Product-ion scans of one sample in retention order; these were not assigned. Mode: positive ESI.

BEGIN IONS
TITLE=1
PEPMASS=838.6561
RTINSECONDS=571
97.0625 14
115.1108 60
116.1152 30
117.0918 56
157.1203 22
173.1543 100
174.1593 18
175.1332 23
186.1315 15
231.1942 50
232.1988 14
233.1756 44
234.1766 18
289.2357 21
292.2241 15
487.3279 17
539.4435 15
830.6406 17
END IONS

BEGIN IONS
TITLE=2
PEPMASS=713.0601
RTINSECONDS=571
115.1100 7
173.1523 5
174.1590 4
231.1982 4
311.2223 4
327.7613 8
685.0184 18
685.5225 7
686.0159 8
687.4903 7
687.9982 4
709.0530 10
709.5473 8
710.0263 100
710.5272 97
710.6475 4
711.0277 62
711.5237 16
END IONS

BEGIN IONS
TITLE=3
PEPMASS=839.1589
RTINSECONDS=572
115.1114 70
117.0908 45
145.1213 13
157.1207 15
173.1539 100
174.1574 14
175.1319 40
185.1341 21
231.1939 63
232.1930 11
233.1733 30
234.1816 19
289.2359 11
311.2221 12
369.2628 11
371.2433 10
830.1163 21
830.6198 21
END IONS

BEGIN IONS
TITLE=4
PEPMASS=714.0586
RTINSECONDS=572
115.1097 13
117.0912 10
173.1525 14
175.1340 8
231.1938 17
241.1961 10
272.1959 7
678.0161 9
685.0155 30
685.5200 26
686.0170 11
687.4905 12
688.0010 16
710.0246 40
710.5282 100
711.0253 69
711.5280 33
712.0259 12
END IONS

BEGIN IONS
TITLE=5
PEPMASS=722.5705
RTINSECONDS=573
115.1108 78
117.0906 71
173.1530 100
175.1290 30
231.1940 49
233.1756 45
424.3293 37
685.0129 55
685.0622 24
685.5173 33
687.4808 23
688.9885 25
698.4980 23
714.0355 56
714.5405 24
719.0214 50
719.5337 38
720.0455 74
END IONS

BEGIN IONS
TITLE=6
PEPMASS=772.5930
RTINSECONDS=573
115.1106 46
117.0916 38
157.1230 86
159.1367 40
174.1530 38
215.1670 39
522.3843 35
592.5624 34
693.5357 34
694.0324 36
694.5497 45
695.9979 72
696.5109 36
699.9880 40
764.0546 46
769.0677 41
770.0538 55
770.5416 100
END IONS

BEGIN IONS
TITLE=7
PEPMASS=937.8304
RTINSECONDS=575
95.0842 11
109.1011 7
263.2354 11
339.2867 11
601.5180 100
602.5234 38
603.5299 60
604.5358 19
605.5412 7
619.5244 15
639.5552 7
883.7747 39
884.7804 30
885.7761 13
901.7842 7
902.7816 6
919.7946 13
920.8040 10
END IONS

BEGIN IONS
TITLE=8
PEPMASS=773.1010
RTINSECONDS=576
99.0805 47
117.0911 54
157.1222 100
173.2008 33
175.1337 42
205.1124 43
693.5258 48
694.0282 46
696.0076 61
698.4797 59
698.9818 70
699.4982 57
727.6962 31
728.0045 71
767.0569 43
769.8947 36
770.0383 41
770.5582 41
END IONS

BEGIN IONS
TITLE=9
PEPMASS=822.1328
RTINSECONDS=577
115.1109 30
117.0902 33
173.1542 100
174.1549 14
175.1331 37
231.1961 62
232.1997 17
233.1746 16
289.2382 27
291.2177 13
292.2162 10
347.2758 14
349.2568 12
405.3177 13
465.3435 12
818.1041 11
820.0836 14
820.5831 19
END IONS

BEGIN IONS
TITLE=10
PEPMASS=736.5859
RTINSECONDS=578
115.1115 19
117.0908 10
173.1520 20
175.1323 8
184.0681 6
227.1999 7
233.1735 6
251.1633 5
280.1824 6
309.2805 8
698.9818 7
732.5435 6
733.0173 69
733.5174 100
733.6127 5
734.0197 64
734.5194 31
735.0160 12
END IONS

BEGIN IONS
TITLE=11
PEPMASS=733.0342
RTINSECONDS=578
115.1107 30
117.0892 14
133.0855 10
157.1233 12
173.1514 37
184.0719 14
231.1915 14
233.1735 21
309.2759 13
561.3369 13
698.9866 12
724.5034 11
725.0075 14
728.5085 28
729.0137 100
729.5106 80
730.0226 23
730.5224 19
END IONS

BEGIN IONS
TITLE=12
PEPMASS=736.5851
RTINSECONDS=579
115.1115 11
117.0908 10
159.1347 4
173.1535 19
175.1308 4
231.1951 5
698.9875 4
728.0515 6
733.0143 46
733.5173 100
734.0190 40
734.5179 24
734.8739 3
735.0189 13
END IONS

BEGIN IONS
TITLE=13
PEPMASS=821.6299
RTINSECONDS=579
115.1117 40
117.0908 39
159.1377 11
173.1527 100
175.1321 25
231.1952 95
232.1975 17
233.1737 31
289.2381 44
291.2164 19
347.2791 22
348.2795 15
405.3212 11
407.2950 17
524.3874 12
728.0149 13
818.1022 11
820.0775 15
END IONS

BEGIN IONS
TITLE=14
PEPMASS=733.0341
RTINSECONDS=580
115.0780 10
115.1112 43
117.0900 23
173.1530 66
174.1537 13
231.1947 16
232.1942 11
575.3539 13
724.5070 18
728.5057 23
728.5555 20
729.0106 100
729.5154 76
730.0181 43
730.5095 16
730.5641 20
731.0299 14
END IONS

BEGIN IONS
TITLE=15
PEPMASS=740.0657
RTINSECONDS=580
117.0895 4
173.1517 4
714.0403 4
714.5367 7
715.0437 3
735.9988 9
736.4993 12
736.5682 59
736.9966 7
737.0712 100
737.5046 6
737.5722 57
738.0723 19
738.4850 3
END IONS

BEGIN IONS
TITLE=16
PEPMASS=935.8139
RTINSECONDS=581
95.0844 16
111.1151 17
119.0848 14
263.2355 27
339.2839 18
599.4980 23
601.5167 100
602.5183 29
603.5314 87
604.5368 39
881.7594 55
882.7604 35
883.7703 37
884.7750 15
885.7877 35
886.8054 16
917.7827 14
919.7919 14
END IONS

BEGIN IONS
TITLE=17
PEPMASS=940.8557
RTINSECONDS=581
95.0841 17
109.1011 9
121.0993 10
263.2341 10
339.2896 17
601.5212 31
602.5219 43
603.5338 100
604.5344 47
605.5417 12
621.5356 15
867.7684 12
883.7599 30
884.7812 12
885.7932 25
886.7908 10
887.7986 11
922.8138 11
END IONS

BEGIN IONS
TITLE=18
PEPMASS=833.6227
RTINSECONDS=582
115.1116 41
117.0902 32
173.1527 95
175.1311 15
231.1945 48
233.1743 24
269.7209 13
289.2380 19
298.7397 21
327.7614 19
328.2612 11
330.2374 13
347.2779 14
356.7794 14
830.1229 89
830.6246 100
831.1241 99
831.6246 35
END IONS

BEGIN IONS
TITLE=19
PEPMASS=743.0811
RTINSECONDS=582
117.0900 14
157.1220 12
173.1529 22
175.1361 12
231.1973 18
714.0414 41
714.5429 47
715.0317 21
715.5347 13
716.5166 12
717.0214 13
739.0454 63
739.3931 11
739.5469 100
739.6642 11
740.0475 94
740.5534 34
741.0491 11
END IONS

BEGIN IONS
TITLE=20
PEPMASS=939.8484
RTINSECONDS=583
109.1006 9
135.1161 14
149.1315 9
339.2878 12
601.5186 51
602.5221 22
603.5323 100
604.5362 58
605.5414 18
620.5319 11
621.5488 11
881.7677 9
882.7671 13
883.7727 25
884.7816 10
885.7876 23
886.7980 10
921.8022 18
END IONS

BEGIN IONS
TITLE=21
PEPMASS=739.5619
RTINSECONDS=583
115.1114 6
117.0904 8
714.0311 5
728.5472 4
735.4924 6
735.9932 16
736.4979 16
736.5687 100
736.9955 9
737.0701 98
737.5009 5
737.5698 57
END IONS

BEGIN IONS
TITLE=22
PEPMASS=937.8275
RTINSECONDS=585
109.1011 9
123.1163 9
135.1158 13
161.1339 10
263.2357 17
265.2511 9
339.2897 13
601.5168 94
602.5215 29
603.5330 100
604.5371 54
639.5497 10
883.7710 50
884.7781 33
885.7806 18
886.7856 12
919.7884 9
921.8157 10
END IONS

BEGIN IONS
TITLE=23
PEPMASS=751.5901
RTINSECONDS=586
80.1151 42
115.1103 100
117.0911 68
173.1487 53
231.1880 42
296.7455 44
386.3115 44
714.0383 93
714.0816 69
714.5340 68
715.0457 41
743.0485 59
744.0582 41
747.5317 41
748.5438 85
749.0480 64
749.5402 41
750.0392 41
END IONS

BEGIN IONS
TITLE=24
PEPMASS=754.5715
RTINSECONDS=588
115.1121 4
117.0913 8
117.1143 5
157.1219 7
173.1521 22
175.1278 4
231.1939 10
327.7635 4
371.2386 4
485.3364 4
727.5037 8
743.0688 8
751.0626 9
751.5739 77
752.0747 100
752.1952 4
752.5771 52
753.0704 17
END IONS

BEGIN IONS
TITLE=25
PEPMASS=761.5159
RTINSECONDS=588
117.0903 5
125.0002 5
166.1340 5
184.0732 25
727.5058 100
728.0056 75
728.5128 43
728.6135 6
729.0112 24
729.5164 8
742.0001 19
742.5046 7
758.0033 6
758.5612 13
758.6564 5
759.0552 7
759.5699 10
759.9027 5
END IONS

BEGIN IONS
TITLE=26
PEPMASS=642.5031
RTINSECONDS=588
115.1124 36
117.0906 46
173.1529 81
233.1709 54
243.1732 43
291.2099 39
298.7386 44
341.2961 38
427.3007 34
605.5468 57
636.8154 100
637.1501 91
637.4931 63
638.4728 68
638.7976 51
639.1437 47
639.4791 52
640.9415 43
END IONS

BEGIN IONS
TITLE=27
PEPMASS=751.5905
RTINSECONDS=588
115.1107 43
117.0918 44
118.0938 14
173.1530 100
175.1314 20
231.1940 38
233.1741 37
371.2408 18
407.2994 13
465.3429 15
714.0400 19
714.5299 15
727.5056 18
743.0613 32
743.5665 16
748.5686 25
749.0647 15
749.5834 22
END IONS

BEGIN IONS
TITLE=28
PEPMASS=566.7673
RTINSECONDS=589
117.0900 34
173.1524 39
175.1322 47
214.1576 46
231.1952 49
243.1813 29
269.7185 49
272.2009 52
445.3095 37
559.4258 51
559.7606 53
560.0876 51
561.0782 100
561.4076 68
561.7467 34
562.7308 42
563.0673 31
565.1012 29
END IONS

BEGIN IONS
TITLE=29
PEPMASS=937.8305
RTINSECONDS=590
95.0846 9
109.1017 10
121.1015 9
135.1178 7
265.2518 14
339.2870 17
601.5186 100
602.5237 30
603.5330 91
604.5378 27
605.5438 7
621.5369 8
881.7626 14
883.7759 50
884.7773 32
885.7828 12
919.8013 9
921.7991 12
END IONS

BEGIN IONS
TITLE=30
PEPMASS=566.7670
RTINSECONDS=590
115.1119 34
173.1543 46
214.1524 69
231.1939 34
233.1754 61
269.7207 34
289.2344 34
330.2377 34
371.2383 41
559.4306 85
559.7629 91
561.0773 68
561.4102 100
561.7429 50
562.0916 36
562.7244 46
563.0630 69
563.3725 65
END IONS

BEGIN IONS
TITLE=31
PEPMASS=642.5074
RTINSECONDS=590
115.1108 52
116.1146 26
117.0915 82
173.1527 83
175.1328 33
233.1712 39
269.7188 31
272.1898 31
298.7417 35
636.8154 61
637.1508 100
637.4859 30
637.8203 33
638.4678 56
638.8036 69
639.1334 53
640.4387 36
640.9464 33
END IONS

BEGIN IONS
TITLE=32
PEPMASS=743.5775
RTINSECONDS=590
115.1109 21
173.1536 34
175.1337 17
231.1941 23
266.2829 18
269.7190 18
327.7585 22
414.8205 18
566.5490 100
567.5499 22
584.5608 59
585.5582 21
714.5328 16
739.5494 40
740.0472 28
740.2115 19
740.5512 35
741.8674 27
END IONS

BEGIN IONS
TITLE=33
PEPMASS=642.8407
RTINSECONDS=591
115.1118 28
117.0909 23
173.1526 63
175.1299 35
231.1951 20
233.1745 47
298.7394 24
327.7628 20
339.2909 20
636.8161 100
637.1516 63
637.4818 36
637.8147 27
638.4673 47
639.1382 41
639.4687 32
640.4467 20
640.9440 32
END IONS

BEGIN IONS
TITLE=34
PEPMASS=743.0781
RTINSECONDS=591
115.1098 40
117.0916 29
173.1532 100
175.1319 25
231.1939 59
233.1742 29
298.7401 21
327.7622 27
505.3253 23
566.5500 82
584.5607 62
603.5303 21
739.0477 27
739.5475 50
740.0463 43
740.2198 26
740.5495 42
741.5388 46
END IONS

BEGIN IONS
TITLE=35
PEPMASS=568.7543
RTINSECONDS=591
115.1102 20
173.1536 22
214.1543 31
243.1756 23
272.1956 33
272.6985 16
298.7352 21
301.2174 22
388.2838 17
561.0764 52
561.4147 37
561.7457 43
562.0790 16
562.7300 30
563.0632 21
563.3936 16
566.7521 60
567.0859 100
END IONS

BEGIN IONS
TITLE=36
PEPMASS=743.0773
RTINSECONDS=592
115.1112 41
117.0912 50
173.1540 100
175.1299 25
231.1947 60
233.1739 38
269.7196 26
289.2374 30
298.7415 63
299.2418 23
327.7608 34
356.7834 23
566.5488 58
584.5595 42
739.5500 37
739.8854 27
740.0519 32
741.5434 38
END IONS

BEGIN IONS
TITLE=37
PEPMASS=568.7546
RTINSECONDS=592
117.0905 15
173.1532 24
231.1997 18
233.1751 15
243.1754 17
269.7190 21
272.1959 15
298.7392 13
301.2148 15
561.0756 53
561.4125 51
561.7470 42
562.0797 16
562.7292 25
563.0654 26
563.3747 14
566.7534 88
567.0896 100
END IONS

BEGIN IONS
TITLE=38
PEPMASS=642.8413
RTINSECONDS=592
115.1120 34
117.0910 59
173.1539 68
175.1338 24
214.1517 21
231.1957 28
233.1728 40
272.1956 18
339.2873 24
636.8131 100
637.1498 78
637.4802 83
637.8134 26
638.4671 36
638.8047 42
639.1425 52
640.4509 52
640.9521 25
END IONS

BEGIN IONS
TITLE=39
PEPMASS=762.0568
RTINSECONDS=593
115.1109 22
116.1146 9
184.0726 78
185.0764 12
200.1317 10
727.5040 100
728.0069 81
728.5137 37
729.0097 12
742.0012 15
742.5079 11
751.4965 12
753.5253 9
757.5258 17
758.0284 50
758.5425 33
759.0460 11
759.5793 13
END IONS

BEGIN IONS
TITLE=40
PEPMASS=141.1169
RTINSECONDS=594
98.0698 10
98.9598 6
112.0871 41
113.0905 7
116.9702 6
121.9504 7
124.9613 7
141.1131 100
END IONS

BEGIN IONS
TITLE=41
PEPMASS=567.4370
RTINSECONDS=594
115.1128 35
173.1534 40
175.1330 30
214.1555 35
243.1763 34
269.7181 32
272.1977 28
298.7392 34
330.2368 40
559.7601 44
560.0953 26
561.0803 70
561.4127 100
561.7466 40
562.0799 28
562.7277 31
565.0999 28
565.4323 39
END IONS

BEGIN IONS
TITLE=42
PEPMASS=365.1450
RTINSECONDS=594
127.0053 92
131.0704 76
140.9791 84
143.9572 76
199.0223 76
219.2105 84
245.1036 84
247.2404 84
252.8772 88
265.2508 92
284.3031 84
317.2361 80
336.2778 76
343.9260 100
362.8203 80
END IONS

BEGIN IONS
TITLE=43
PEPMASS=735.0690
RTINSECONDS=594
115.1123 33
117.0906 27
118.0910 13
173.1524 98
175.1329 15
184.0723 67
185.0759 13
231.1939 53
233.1730 21
289.2372 15
291.2195 18
299.2306 14
347.2812 13
407.2964 14
523.3848 15
732.5366 13
733.0168 100
733.5151 77
END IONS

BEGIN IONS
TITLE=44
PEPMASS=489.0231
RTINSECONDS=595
115.1118 48
173.1538 99
194.1092 38
203.1102 100
222.1364 34
225.8141 43
226.1474 35
232.1277 34
245.1633 32
249.1009 30
289.1346 62
347.1713 54
357.2353 46
405.2183 42
483.3351 44
483.6688 52
487.3251 34
487.3704 99
END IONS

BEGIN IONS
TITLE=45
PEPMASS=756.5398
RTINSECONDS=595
115.1121 5
173.1527 7
231.1938 5
724.4942 4
725.0020 4
735.4893 5
735.9901 4
736.4969 4
752.0705 4
752.5755 17
753.0771 11
753.5162 5
753.5769 7
754.0500 94
754.5526 100
END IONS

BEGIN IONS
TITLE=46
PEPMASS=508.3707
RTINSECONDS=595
115.1091 43
117.0914 43
173.1526 61
193.1123 55
203.1089 60
213.0812 50
222.1385 38
225.8122 50
231.0908 56
251.1527 44
289.1312 76
319.7018 56
347.1707 100
376.2458 54
466.8784 41
487.8754 51
503.0147 52
503.3526 39
END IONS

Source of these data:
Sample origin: Homo sapiens
Instrument: maXis
This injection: material: skin swab
Data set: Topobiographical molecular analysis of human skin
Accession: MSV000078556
